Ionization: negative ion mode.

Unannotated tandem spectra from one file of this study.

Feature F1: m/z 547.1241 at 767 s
dominant (above 60% of base peak): [193.051]
major (25-60%): [134.037; 178.027]
minor (5-25%): [133.030; 149.061; 163.040; 194.054]
trace (below 5%): [148.017; 153.056; 325.073]

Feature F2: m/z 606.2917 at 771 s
dominant (above 60% of base peak): [161.046; 179.056; 221.067]
major (25-60%): [131.035; 143.035; 560.286]
minor (5-25%): [159.030; 473.365; 560.785; 561.290]

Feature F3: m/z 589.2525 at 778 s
dominant (above 60% of base peak): [71.014; 101.024; 113.024; 161.046]
major (25-60%): [85.030; 89.024; 201.128; 221.067; 317.161; 479.213]

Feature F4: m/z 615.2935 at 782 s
dominant (above 60% of base peak): [161.046; 179.056; 221.067]
major (25-60%): [131.035; 143.035]
minor (5-25%): [149.045; 159.030; 426.700; 473.365; 591.583]

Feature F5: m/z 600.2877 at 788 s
dominant (above 60% of base peak): [131.035; 191.056]
major (25-60%): [149.045]
minor (5-25%): [161.046]
trace (below 5%): [125.025; 129.020; 159.030; 179.056; 192.060; 221.067]

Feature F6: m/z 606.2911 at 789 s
dominant (above 60% of base peak): [179.056]
major (25-60%): [161.046; 221.067]
minor (5-25%): [131.035; 143.035; 149.045; 159.030; 455.353; 560.286; 561.290]

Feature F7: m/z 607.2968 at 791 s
dominant (above 60% of base peak): [161.046; 179.056; 221.067]
major (25-60%): [143.035; 561.290]
minor (5-25%): [131.035; 149.045; 159.030; 323.098; 561.791]

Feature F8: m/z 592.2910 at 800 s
dominant (above 60% of base peak): [131.035; 149.046; 191.056]
major (25-60%): [161.046]
minor (5-25%): [125.025; 475.378; 546.287; 546.789]
trace (below 5%): [143.035; 159.030]

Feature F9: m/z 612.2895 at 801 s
dominant (above 60% of base peak): [131.035; 149.046; 191.056]
minor (5-25%): [143.035; 161.046]
trace (below 5%): [150.049; 159.030; 233.067; 517.392; 537.345]

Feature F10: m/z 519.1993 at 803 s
dominant (above 60% of base peak): [78.959; 259.023]
trace (below 5%): [96.970]

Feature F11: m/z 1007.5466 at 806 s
dominant (above 60% of base peak): [781.475]
major (25-60%): [113.024; 782.481; 961.539]
minor (5-25%): [119.035; 161.046; 537.345; 619.424; 799.483; 962.541]

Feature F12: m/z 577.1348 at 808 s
dominant (above 60% of base peak): [193.051]
major (25-60%): [134.037]
minor (5-25%): [148.017; 149.061; 163.040; 178.027; 385.091]
trace (below 5%): [121.030; 153.056; 194.054]

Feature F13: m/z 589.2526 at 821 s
dominant (above 60% of base peak): [71.014; 89.024; 101.024; 179.056]
major (25-60%): [113.024; 119.035; 161.046; 221.067]
minor (5-25%): [131.035; 143.035]

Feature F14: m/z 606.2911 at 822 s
dominant (above 60% of base peak): [161.046; 179.057]
major (25-60%): [221.067]
minor (5-25%): [131.035; 143.035; 149.046; 159.030; 180.060; 560.286; 561.290]

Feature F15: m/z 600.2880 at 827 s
dominant (above 60% of base peak): [131.035; 149.045; 149.047]
major (25-60%): [131.034; 149.044; 191.056]
minor (5-25%): [131.037; 161.046; 191.054; 191.058]

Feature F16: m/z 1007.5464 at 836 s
dominant (above 60% of base peak): [961.539]
major (25-60%): [799.483]
minor (5-25%): [113.024; 119.035; 161.045; 475.378; 637.433; 781.474; 800.488; 962.541]

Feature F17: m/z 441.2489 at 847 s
dominant (above 60% of base peak): [101.024; 113.024]
major (25-60%): [113.026; 161.046]
minor (5-25%): [95.014; 101.026; 119.035; 161.044; 161.047; 391.285]

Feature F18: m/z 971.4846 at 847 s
dominant (above 60% of base peak): [113.024; 619.424]
major (25-60%): [161.046; 475.378; 637.432]
minor (5-25%): [119.035; 391.286; 535.329; 620.424; 781.474]

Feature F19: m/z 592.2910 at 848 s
dominant (above 60% of base peak): [131.035; 149.046; 191.056]
minor (5-25%): [125.025; 159.030; 161.046; 192.060; 475.378; 546.288; 546.789]

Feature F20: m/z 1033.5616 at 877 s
dominant (above 60% of base peak): [927.532; 945.537]
major (25-60%): [113.024; 161.046; 475.378; 637.432; 946.551]
minor (5-25%): [619.423; 783.489; 928.539]

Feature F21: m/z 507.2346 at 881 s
dominant (above 60% of base peak): [113.024; 403.203; 403.706; 423.327; 491.353]
major (25-60%): [119.035; 159.969; 424.329; 439.330; 465.337]

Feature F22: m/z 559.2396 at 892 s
dominant (above 60% of base peak): [71.014; 89.024; 201.128]
major (25-60%): [87.009; 101.024; 227.129]
minor (5-25%): [73.030; 113.024; 149.045; 317.161]

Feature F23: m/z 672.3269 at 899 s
dominant (above 60% of base peak): [626.322]
major (25-60%): [161.046; 545.298; 545.797; 626.824]
minor (5-25%): [143.035; 159.030; 221.067; 605.446; 627.327]

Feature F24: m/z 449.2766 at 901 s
dominant (above 60% of base peak): [329.233]
minor (5-25%): [91.040; 171.103; 211.134; 311.223; 330.237]
trace (below 5%): [59.014; 139.113; 223.064; 232.800]

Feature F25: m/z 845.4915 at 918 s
dominant (above 60% of base peak): [101.024; 475.378; 799.483]
major (25-60%): [113.024; 637.433]
minor (5-25%): [89.024; 119.035; 161.046; 391.286; 800.489]

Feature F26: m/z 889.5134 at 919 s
dominant (above 60% of base peak): [799.483]
major (25-60%): [101.024; 475.378; 637.432; 800.487]
minor (5-25%): [113.024; 119.035; 161.046; 476.383; 638.438]

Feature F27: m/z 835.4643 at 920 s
dominant (above 60% of base peak): [799.483]
major (25-60%): [101.024; 475.378; 637.433; 800.487]
minor (5-25%): [89.024; 113.024; 119.035; 161.046; 391.286]

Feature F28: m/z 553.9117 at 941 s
dominant (above 60% of base peak): [280.814]
minor (5-25%): [143.046]
trace (below 5%): [128.036; 278.817; 281.818]

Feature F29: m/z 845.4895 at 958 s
dominant (above 60% of base peak): [799.482]
major (25-60%): [101.024; 113.024; 475.378; 637.432]
minor (5-25%): [89.025; 119.035; 161.046; 391.285; 800.488]

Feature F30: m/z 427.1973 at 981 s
dominant (above 60% of base peak): [201.128]
major (25-60%): [71.014; 201.126; 201.131]
minor (5-25%): [85.030; 87.009; 101.024; 113.024; 161.046; 227.129]
